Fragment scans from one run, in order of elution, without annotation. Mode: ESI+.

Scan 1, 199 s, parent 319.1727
BEGIN PEAKS
319.173(1000)
201.110(125)
END PEAKS

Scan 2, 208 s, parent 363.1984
BEGIN PEAKS
363.198(1000)
362.242(379)
END PEAKS

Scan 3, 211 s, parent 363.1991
BEGIN PEAKS
363.199(1000)
232.070(42)
END PEAKS

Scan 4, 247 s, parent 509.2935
BEGIN PEAKS
509.294(1000)
507.274(20)
END PEAKS

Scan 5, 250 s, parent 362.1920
BEGIN PEAKS
362.194(1000)
245.073(215)
133.085(200)
360.184(189)
END PEAKS

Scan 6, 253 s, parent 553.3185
BEGIN PEAKS
553.318(1000)
END PEAKS

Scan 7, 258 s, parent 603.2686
BEGIN PEAKS
415.164(1000)
245.069(509)
263.080(384)
227.059(368)
416.169(245)
264.082(61)
228.065(61)
417.166(53)
433.176(50)
246.073(37)
END PEAKS

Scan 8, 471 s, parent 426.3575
BEGIN PEAKS
307.262(1000)
308.265(262)
426.357(168)
95.083(70)
109.098(46)
121.100(43)
123.117(31)
163.149(30)
191.140(28)
119.082(28)
END PEAKS

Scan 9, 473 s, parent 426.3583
BEGIN PEAKS
307.263(1000)
308.265(254)
426.359(201)
95.084(72)
109.098(54)
309.268(45)
121.101(28)
105.068(28)
107.083(27)
149.129(27)
END PEAKS

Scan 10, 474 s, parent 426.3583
BEGIN PEAKS
307.262(1000)
308.267(340)
426.359(232)
109.099(104)
95.084(75)
123.116(57)
309.269(56)
121.098(53)
END PEAKS

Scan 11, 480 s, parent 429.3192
BEGIN PEAKS
429.320(1000)
307.263(172)
308.267(108)
427.339(53)
END PEAKS

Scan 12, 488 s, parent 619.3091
BEGIN PEAKS
619.309(1000)
617.367(128)
499.361(59)
500.365(49)
265.107(46)
END PEAKS

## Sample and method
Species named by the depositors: Homo sapiens
MS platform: maXis
Health: no asthma
Material: child mattress dust
Title: Mattress Dust
Keywords: asthma
MassIVE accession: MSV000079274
